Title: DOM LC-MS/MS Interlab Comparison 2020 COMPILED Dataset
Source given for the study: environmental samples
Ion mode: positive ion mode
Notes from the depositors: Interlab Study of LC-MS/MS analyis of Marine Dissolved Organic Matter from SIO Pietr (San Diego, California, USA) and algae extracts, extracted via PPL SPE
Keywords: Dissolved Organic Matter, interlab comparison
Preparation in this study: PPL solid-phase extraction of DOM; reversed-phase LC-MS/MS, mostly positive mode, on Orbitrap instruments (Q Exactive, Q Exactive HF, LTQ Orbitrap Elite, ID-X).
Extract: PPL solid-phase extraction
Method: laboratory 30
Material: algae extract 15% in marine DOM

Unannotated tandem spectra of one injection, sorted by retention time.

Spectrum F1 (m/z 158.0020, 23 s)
- 55.934 (8.7)
- 78.997 (8.0)
- 97.007 (20.0)
- 106.991 (40.1)
- 111.968 (3.5)
- 125.002 (100.0)
- 128.950 (10.5)
- 135.945 (5.4)
- 146.960 (8.2)
- 153.955 (4.8)

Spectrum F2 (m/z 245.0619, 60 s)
- 72.080 (100.0)
- 245.062 (10.5)

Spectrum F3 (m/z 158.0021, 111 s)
- 55.934 (6.3)
- 78.997 (9.1)
- 97.007 (21.6)
- 98.059 (7.0)
- 106.991 (47.2)
- 112.075 (3.5)
- 125.002 (100.0)
- 128.950 (7.1)
- 135.945 (4.0)
- 146.960 (5.3)

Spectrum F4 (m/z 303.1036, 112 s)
- 70.065 (0.9)
- 112.075 (0.8)
- 128.070 (0.7)
- 152.069 (0.9)
- 180.101 (0.7)
- 243.131 (1.0)
- 271.126 (0.9)
- 285.121 (1.4)
- 285.146 (0.8)
- 303.103 (100.0)

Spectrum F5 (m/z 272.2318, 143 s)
- 96.081 (4.0)
- 114.091 (3.8)
- 209.164 (13.8)
- 227.174 (100.0)

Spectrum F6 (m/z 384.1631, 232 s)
- 289.105 (29.0)
- 303.121 (55.0)
- 321.131 (38.3)
- 331.115 (42.7)
- 349.126 (100.0)
- 349.163 (23.7)
- 352.140 (32.9)
- 366.153 (37.0)
- 367.136 (85.9)
- 384.158 (73.2)

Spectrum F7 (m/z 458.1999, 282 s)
- 327.121 (50.1)
- 345.131 (60.6)
- 363.102 (49.5)
- 363.145 (68.9)
- 377.160 (44.1)
- 391.140 (72.9)
- 405.154 (72.4)
- 423.121 (55.7)
- 423.171 (100.0)
- 441.181 (47.8)

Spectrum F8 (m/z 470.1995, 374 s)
- 81.033 (70.2)
- 357.131 (60.0)
- 375.142 (81.6)
- 393.152 (65.1)
- 403.129 (77.3)
- 403.175 (56.0)
- 421.142 (100.0)
- 435.153 (97.7)
- 435.204 (53.5)
- 453.171 (88.5)

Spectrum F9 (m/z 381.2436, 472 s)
- 81.069 (12.4)
- 93.069 (13.7)
- 95.085 (8.5)
- 105.069 (7.5)
- 107.085 (8.7)
- 121.064 (7.4)
- 121.100 (10.8)
- 133.100 (8.3)
- 177.127 (10.9)
- 381.244 (100.0)

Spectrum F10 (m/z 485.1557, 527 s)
- 67.054 (58.2)
- 73.064 (70.1)
- 81.069 (99.6)
- 93.069 (58.5)
- 95.085 (100.0)
- 107.085 (66.9)
- 121.101 (94.0)
- 145.085 (59.0)
- 149.095 (53.8)
- 293.246 (65.8)

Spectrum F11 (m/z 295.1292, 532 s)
- 81.069 (42.3)
- 95.085 (50.8)
- 107.085 (38.5)
- 121.101 (34.0)
- 133.100 (37.0)
- 203.106 (37.2)
- 235.168 (55.3)
- 263.162 (44.5)
- 277.178 (63.5)
- 295.125 (100.0)

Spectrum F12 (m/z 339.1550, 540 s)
- 81.069 (23.7)
- 93.069 (23.3)
- 95.085 (26.2)
- 107.085 (29.2)
- 109.100 (27.1)
- 115.038 (29.1)
- 121.101 (24.3)
- 275.163 (34.2)
- 289.179 (24.0)
- 339.152 (100.0)

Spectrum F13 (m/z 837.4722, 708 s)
- 270.984 (9.2)
- 299.194 (2.9)
- 301.209 (2.3)
- 313.272 (4.2)
- 314.275 (3.3)
- 329.026 (12.4)
- 576.503 (2.6)
- 581.233 (18.5)
- 583.249 (32.7)
- 837.471 (100.0)

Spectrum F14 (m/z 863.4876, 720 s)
- 198.964 (1.7)
- 270.984 (9.6)
- 288.995 (2.1)
- 301.209 (2.3)
- 325.209 (3.2)
- 329.026 (14.6)
- 583.249 (36.5)
- 607.249 (20.8)
- 863.485 (100.0)

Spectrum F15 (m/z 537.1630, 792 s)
- 73.046 (3.0)
- 149.044 (3.2)
- 167.054 (6.1)
- 281.293 (28.3)
- 282.278 (100.0)
- 299.060 (13.5)
- 299.304 (28.5)
- 300.061 (15.8)
- 416.035 (4.3)

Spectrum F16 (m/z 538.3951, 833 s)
- 90.976 (1.9)
- 129.987 (3.3)
- 158.963 (1.1)
- 265.960 (2.6)
- 281.293 (5.1)
- 282.275 (15.3)
- 283.281 (14.7)
- 299.304 (4.7)
- 300.307 (4.2)
- 538.395 (100.0)

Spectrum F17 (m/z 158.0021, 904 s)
- 55.934 (11.3)
- 78.997 (6.8)
- 97.007 (23.0)
- 106.991 (36.8)
- 111.968 (4.4)
- 125.002 (100.0)
- 128.950 (12.7)
- 135.945 (6.6)
- 146.960 (12.3)
- 153.955 (6.5)

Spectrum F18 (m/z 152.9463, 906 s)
- 70.941 (14.7)
- 88.952 (11.0)
- 102.021 (38.7)
- 107.000 (19.5)
- 111.968 (37.6)
- 112.005 (9.2)
- 120.032 (22.8)
- 129.978 (29.4)
- 130.016 (100.0)
- 148.026 (32.3)

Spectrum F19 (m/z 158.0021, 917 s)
- 55.934 (12.2)
- 78.997 (7.3)
- 97.007 (21.3)
- 106.991 (36.8)
- 111.968 (4.4)
- 125.002 (100.0)
- 128.950 (13.0)
- 135.945 (6.4)
- 146.960 (11.0)
- 153.955 (6.6)

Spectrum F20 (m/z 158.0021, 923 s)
- 55.934 (11.6)
- 78.997 (7.2)
- 97.007 (21.7)
- 106.991 (39.0)
- 111.968 (4.2)
- 125.002 (100.0)
- 128.950 (12.6)
- 135.945 (6.4)
- 146.960 (10.6)
- 153.955 (6.1)

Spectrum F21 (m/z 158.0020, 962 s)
- 55.934 (10.0)
- 78.997 (7.5)
- 97.007 (20.0)
- 106.991 (40.1)
- 111.968 (4.8)
- 125.002 (100.0)
- 128.950 (11.9)
- 135.945 (5.9)
- 146.960 (9.4)
- 153.955 (5.7)

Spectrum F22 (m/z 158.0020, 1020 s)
- 55.934 (8.9)
- 78.997 (8.3)
- 97.007 (21.6)
- 106.991 (42.7)
- 111.968 (3.7)
- 125.002 (100.0)
- 128.950 (10.7)
- 135.945 (5.4)
- 146.960 (8.3)
- 153.955 (5.0)
